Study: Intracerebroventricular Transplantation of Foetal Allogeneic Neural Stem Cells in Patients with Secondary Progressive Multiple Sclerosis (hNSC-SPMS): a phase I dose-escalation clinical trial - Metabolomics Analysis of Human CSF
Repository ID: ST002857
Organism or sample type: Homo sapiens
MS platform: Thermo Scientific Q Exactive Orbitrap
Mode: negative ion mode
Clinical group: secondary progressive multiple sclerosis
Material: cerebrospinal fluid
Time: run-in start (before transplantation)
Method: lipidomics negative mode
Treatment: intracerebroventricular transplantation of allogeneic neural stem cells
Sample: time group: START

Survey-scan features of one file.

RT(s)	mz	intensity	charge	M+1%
208	257.1510	1.5e4	-	-
208	146.0813	1.3e4	-	-
208	152.0820	1.1e4	-	-
208	164.9624	8.4e3	-	-
209	313.1774	7.8e3	-	-
209	579.3578	2.0e4	1	54
209	281.1512	9.5e3	-	-
209	128.0341	8.3e3	-	-
209	233.1295	8.1e3	-	-
210	143.0816	1.1e4	-	-
210	154.9464	1.0e4	-	-
210	202.1444	1.0e4	-	-
210	239.2016	9.7e3	-	-
210	240.1607	8.9e3	-	-
210	175.0969	8.9e3	-	-
210	536.3812	8.9e3	-	-
210	281.1874	8.8e3	-	-
210	155.0705	8.5e3	-	-
210	189.9837	2.5e4	-	-
210	166.0978	1.5e4	-	-
210	594.3760	1.4e4	-	-
210	205.1594	1.1e4	-	-
210	655.5530	1.0e4	-	-
210	187.1334	9.9e3	-	-
210	139.0754	8.3e3	-	-
211	395.3897	2.0e4	-	-
211	209.0929	1.5e4	-	-
211	469.4055	1.8e4	-	-
212	593.3736	3.1e4	-	-
212	351.2521	1.4e4	-	-
212	171.1131	3.2e4	-	-
212	327.1928	1.1e4	-	-
213	167.0193	7.6e3	-	-
213	547.4226	2.1e4	-	-
213	572.1128	8.6e3	-	-
213	140.0819	7.5e3	-	-
213	156.1021	1.4e4	-	-
213	701.3342	9.8e3	-	-
213	197.1178	8.8e3	-	-
213	257.1761	8.3e3	-	-
213	209.0850	7.5e3	-	-
213	183.9303	7.2e3	-	-
214	243.0535	8.0e3	-	-
214	803.1608	7.6e3	-	-
214	202.0291	1.5e4	-	-
214	683.5836	1.3e4	-	-
215	376.1852	7.5e3	-	-
215	215.1287	1.1e4	-	-
215	279.2335	1.0e4	-	-
216	779.5182	1.2e4	-	-
216	284.1703	8.8e3	-	-
216	423.4214	8.8e3	-	-
216	184.1337	8.6e3	-	-
216	243.1796	7.9e3	-	-
216	155.0704	7.4e3	-	-
216	280.1670	7.1e3	-	-
216	200.1288	1.6e4	-	-
216	177.0662	8.7e3	-	-
216	392.0746	9.4e3	-	-
216	238.1449	8.7e3	-	-
216	194.0818	8.1e3	-	-
216	218.0063	8.0e3	-	-
217	279.1719	1.0e4	-	-
217	240.1607	9.6e3	-	-
217	286.2029	7.9e3	-	-
217	501.0884	9.9e3	-	-
217	201.8932	7.5e3	-	-
217	594.3763	7.3e3	-	-
217	231.0904	7.2e3	-	-
217	175.0969	6.9e3	-	-
218	618.4855	2.3e4	-	-
218	250.1451	9.1e3	-	-
219	231.9434	1.2e4	-	-
219	139.0502	9.2e3	-	-
219	617.4831	6.0e4	-	-
219	655.5529	1.7e4	-	-
219	214.1084	1.2e4	-	-
219	301.0238	1.0e4	-	-
219	255.1718	1.0e4	-	-
219	179.0706	9.9e3	-	-
219	207.0876	8.0e3	-	-
219	283.2284	6.8e3	-	-
220	187.1082	1.0e4	-	-
220	267.1355	8.0e3	-	-
220	243.8995	8.2e3	-	-
220	174.0013	7.0e3	-	-
221	223.3767	1.4e4	-	-
221	605.4468	1.1e4	-	-
221	222.6778	8.1e3	-	-
221	213.1131	8.1e3	-	-
221	779.5724	1.0e4	-	-
221	199.0972	8.6e3	-	-
221	473.2187	7.7e3	-	-
221	202.1445	7.1e3	-	-
221	192.9583	1.1e4	-	-
221	765.5568	1.0e4	-	-
222	505.0520	1.1e4	-	-
222	376.1854	9.4e3	-	-
222	243.1603	9.4e3	-	-
222	207.1387	6.4e3	-	-
222	782.5475	2.8e4	1	56
222	755.5280	1.6e4	-	-
222	279.1719	9.4e3	-	-
222	478.2941	8.2e3	-	-
222	297.2802	7.8e3	-	-
222	298.1567	7.6e3	-	-
222	192.0773	7.1e3	-	-
222	780.5195	6.1e3	-	-
223	701.5436	6.0e4	-	-
223	684.5858	1.1e4	-	-
223	659.5473	8.7e3	-	-
223	683.5840	1.5e4	-	-
223	673.5636	1.2e4	-	-
223	339.3271	9.2e3	-	-
223	139.0502	9.0e3	-	-
223	757.5262	8.5e3	-	-
223	155.0705	8.5e3	-	-
224	706.5723	1.4e4	-	-
224	307.1950	9.1e3	-	-
224	168.0771	7.9e3	-	-
224	235.1452	7.8e3	-	-
224	690.5818	1.5e4	-	-
224	756.5302	8.8e3	-	-
224	455.1662	8.7e3	-	-
225	702.5459	3.3e4	1	42
225	764.5357	1.6e4	-	-
225	423.1930	1.1e4	-	-
225	572.1125	9.9e3	-	-
225	182.1180	7.9e3	-	-
225	188.0923	7.3e3	-	-
225	330.2917	6.6e3	-	-
225	704.5694	7.0e4	1	55
225	197.1178	8.1e3	-	-
226	762.5638	3.3e4	1	62
226	201.1128	9.2e3	-	-
226	582.1409	7.1e3	-	-
226	177.0074	6.6e3	-	-
226	501.0882	7.9e3	-	-
226	521.3910	7.8e3	-	-
226	294.1826	6.6e3	-	-
227	677.5507	1.1e5	1	55
227	357.1416	1.1e4	-	-
227	265.9474	8.5e3	-	-
228	846.6400	1.1e4	-	-
228	491.0905	7.0e3	-	-
228	235.9951	9.9e3	-	-
228	240.1607	9.9e3	-	-
228	242.1398	9.2e3	-	-
228	202.0982	8.3e3	-	-
229	761.5612	6.0e4	-	-
229	747.5466	3.7e4	1	69
229	717.6146	1.6e4	-	-
229	257.1760	1.0e4	-	-
229	414.1590	8.6e3	-	-
229	353.2005	8.3e3	-	-
229	229.1193	8.2e3	-	-
229	845.6375	1.4e4	-	-
229	788.6731	1.2e4	-	-
229	188.0824	9.6e3	-	-
229	250.1451	8.0e3	-	-
230	737.5176	1.3e4	-	-
230	822.6509	1.1e4	-	-
230	759.6182	9.5e3	-	-
230	445.2405	7.9e3	-	-
230	582.1416	7.4e3	-	-
230	715.6109	7.4e4	1	60
230	905.6589	9.8e3	-	-
230	207.0875	9.0e3	-	-
231	227.1287	8.4e3	-	-
231	691.5665	8.2e3	-	-
231	135.0440	6.8e3	-	-
231	194.1181	6.2e3	-	-
231	266.1516	1.2e4	-	-
231	223.1200	9.0e3	-	-
232	277.0673	8.6e3	-	-
232	845.6923	1.3e4	1	57
232	177.0663	8.0e3	-	-
232	236.9851	7.9e3	-	-
232	454.1725	7.4e3	-	-
233	168.0770	8.8e3	-	-
233	279.1638	7.1e3	-	-
233	611.1333	6.9e3	-	-
233	128.0341	6.8e3	-	-
233	479.2561	8.5e3	-	-
233	199.0972	7.9e3	-	-
234	785.6713	1.2e5	-	-
234	505.0518	8.4e3	-	-
234	469.0295	7.2e3	-	-
234	521.3912	7.0e3	-	-
234	832.6788	1.3e4	-	-
234	774.6370	1.1e4	-	-
234	207.1387	8.2e3	-	-
234	294.1826	8.0e3	-	-
235	849.6693	1.4e4	-	-
235	860.7103	1.3e4	-	-
235	585.2865	8.5e3	-	-
235	582.1050	7.7e3	-	-
235	786.6739	7.6e4	1	41
235	821.6482	2.0e4	-	-
235	201.1128	1.1e4	-	-
235	823.6469	8.9e3	-	-
235	327.1926	8.4e3	-	-
235	292.0619	7.7e3	-	-
235	243.1604	7.4e3	-	-
236	831.6768	1.8e4	-	-
236	243.1352	1.2e4	-	-
236	192.0773	8.9e3	-	-
236	572.1128	8.9e3	-	-
236	235.1451	8.4e3	-	-
236	202.0982	8.0e3	-	-
236	279.1719	7.7e3	-	-
236	848.6671	1.9e4	-	-
236	217.1191	1.7e4	-	-
237	502.2087	8.4e3	-	-
237	203.0294	7.4e3	-	-
237	197.1543	7.3e3	-	-
237	146.0237	6.5e3	-	-
237	250.0480	9.1e3	-	-
237	265.1559	8.7e3	-	-
237	353.2005	7.8e3	-	-
237	283.2284	1.1e4	-	-
237	414.1585	1.1e4	-	-
237	187.1334	9.7e3	-	-
237	182.1180	7.9e3	-	-
237	929.7679	7.4e3	-	-
237	687.3181	6.4e3	-	-
238	231.1348	2.4e4	-	-
238	385.1727	8.0e3	-	-
238	773.6348	1.8e4	-	-
238	213.1130	9.4e3	-	-
238	454.1726	7.8e3	-	-
238	306.2007	6.7e3	-	-
238	179.0559	6.5e3	-	-
238	247.1300	6.4e3	-	-
239	535.4060	1.2e4	-	-
239	846.6939	1.0e4	-	-
239	231.9434	1.0e4	-	-
239	214.1083	8.9e3	-	-
239	196.1087	1.1e4	-	-
239	431.0331	1.0e4	-	-
239	367.3584	8.9e3	-	-
239	236.9851	8.5e3	-	-
239	310.1779	7.5e3	-	-
240	859.7080	1.6e4	-	-
240	250.1450	8.0e3	-	-
240	279.2333	1.0e4	-	-
240	192.0773	7.9e3	-	-
240	232.1553	7.7e3	-	-
241	194.1181	8.7e3	-	-
241	223.3766	1.3e4	-	-
241	1097.9553	1.0e4	-	-
241	182.0929	8.9e3	-	-
241	281.1875	7.8e3	-	-
241	680.5503	7.5e3	-	-
241	222.6779	7.4e3	-	-
241	585.2860	7.3e3	-	-
241	425.3642	8.1e3	-	-
241	135.0440	6.6e3	-	-
242	188.0923	8.5e3	-	-
242	168.0771	7.5e3	-	-
242	142.0863	9.1e3	-	-
242	139.0502	8.2e3	-	-
242	657.1580	8.2e3	-	-
242	311.0997	8.0e3	-	-
242	192.1025	7.6e3	-	-
243	337.2367	8.7e3	-	-
243	243.1967	8.2e3	-	-
243	180.0771	7.6e3	-	-
244	956.8622	1.1e4	-	-
244	505.0518	1.0e4	-	-
244	161.0712	9.8e3	-	-
244	182.1180	8.3e3	-	-
244	128.0341	8.0e3	-	-
244	223.1199	7.8e3	-	-
244	177.0663	7.7e3	-	-
244	239.2016	9.5e3	-	-
244	203.0294	7.8e3	-	-
244	245.1508	7.3e3	-	-
244	403.1766	7.2e3	-	-
244	391.3064	6.6e3	-	-
244	414.1589	1.1e4	-	-
244	255.1717	8.8e3	-	-
244	175.9681	7.2e3	-	-
245	240.1608	1.1e4	-	-
245	191.1072	8.6e3	-	-
245	175.0870	8.4e3	-	-
245	231.0904	6.7e3	-	-
245	251.1403	8.6e3	-	-
245	1014.8831	8.4e3	-	-
245	327.1927	8.0e3	-	-
246	242.1398	9.8e3	-	-
246	215.1287	9.3e3	-	-
246	148.0506	8.5e3	-	-
246	267.1355	7.4e3	-	-
246	520.1042	9.0e3	-	-
246	207.1388	8.9e3	-	-
246	503.2029	8.5e3	-	-
246	339.3272	8.0e3	-	-
246	730.1786	7.8e3	-	-
246	367.3584	7.2e3	-	-
246	228.1110	7.2e3	-	-
246	205.1090	6.2e3	-	-
247	223.3766	1.3e4	-	-
247	298.1568	1.0e4	-	-
247	533.1559	9.0e3	-	-
247	197.1178	8.1e3	-	-
247	365.2189	8.1e3	-	-
247	208.0976	7.9e3	-	-
247	222.6780	7.6e3	-	-
247	286.2028	6.8e3	-	-
247	307.1949	1.3e4	-	-
247	279.1720	8.2e3	-	-
247	408.2683	1.4e4	-	-
247	999.8647	1.3e4	-	-
247	371.1571	1.1e4	-	-
247	155.0704	8.4e3	-	-
247	204.1237	8.2e3	-	-
247	250.0480	7.7e3	-	-
247	217.1089	7.1e3	-	-
247	189.1028	6.4e3	-	-
248	239.1589	8.9e3	-	-
248	470.2617	7.0e3	-	-
248	159.0767	1.7e4	-	-
248	126.0549	1.2e4	-	-
248	277.0672	9.3e3	-	-
248	205.1594	9.1e3	-	-
248	265.1560	7.8e3	-	-
248	179.0559	7.5e3	-	-
248	175.1333	7.4e3	-	-
248	134.8935	7.3e3	-	-
248	572.1129	7.0e3	-	-
248	657.1576	6.8e3	-	-
248	341.2083	5.9e3	-	-
249	232.9649	1.1e4	-	-
249	479.2558	9.7e3	-	-
249	285.1135	8.0e3	-	-
249	236.0962	7.3e3	-	-
249	594.3759	9.7e3	-	-
249	223.1201	8.2e3	-	-
249	455.2025	7.7e3	-	-
249	162.0664	7.3e3	-	-
250	192.0774	8.7e3	-	-
250	418.1958	8.3e3	-	-
250	231.0904	8.0e3	-	-
250	235.1452	7.0e3	-	-
250	188.0923	9.5e3	-	-
250	219.1137	9.4e3	-	-
250	200.0925	7.2e3	-	-
251	955.8630	2.4e4	-	-
251	143.0816	9.6e3	-	-
251	135.0553	8.6e3	-	-
251	647.1287	6.9e3	-	-
251	160.0970	9.6e3	-	-
251	1097.9554	8.1e3	-	-
251	298.2473	7.3e3	-	-
251	254.2208	7.2e3	-	-
251	173.0925	2.2e4	-	-
251	365.1645	1.6e4	-	-
251	431.0332	1.1e4	-	-
251	142.0499	9.2e3	-	-
251	197.1543	8.3e3	-	-
252	144.0656	2.8e4	-	-
252	202.0982	8.4e3	-	-
252	339.3272	8.1e3	-	-
252	205.0979	7.9e3	-	-
252	327.1927	8.7e3	-	-
252	391.3159	8.4e3	-	-
252	727.1087	7.8e3	-	-
253	292.0618	1.3e4	-	-
253	131.0702	1.1e4	-	-
253	198.1244	9.0e3	-	-
253	283.2284	8.5e3	-	-
253	192.1024	7.8e3	-	-
253	250.1562	1.3e4	-	-
253	214.1083	9.8e3	-	-
253	215.0926	9.0e3	-	-
253	521.3912	7.8e3	-	-
253	147.0554	7.8e3	-	-
254	243.1352	9.0e3	-	-
254	989.8351	1.1e4	-	-
254	231.1432	7.6e3	-	-
255	223.3768	1.3e4	-	-
255	455.2026	8.1e3	-	-
255	773.6342	6.9e3	-	-
256	510.3646	1.6e4	-	-
256	391.3061	1.4e4	-	-
256	279.1638	1.1e4	-	-
256	505.0519	1.0e4	-	-
256	194.0818	7.7e3	-	-
256	281.1249	1.8e4	-	-
256	221.0669	1.3e4	-	-
256	1000.8664	1.2e4	-	-
256	594.3758	1.1e4	-	-
256	188.0824	1.0e4	-	-
256	385.1729	9.3e3	-	-
256	207.0875	8.5e3	-	-
256	704.5989	7.1e3	-	-
257	467.2870	3.3e4	-	-
257	990.8379	1.0e4	-	-
257	548.4248	9.6e3	-	-
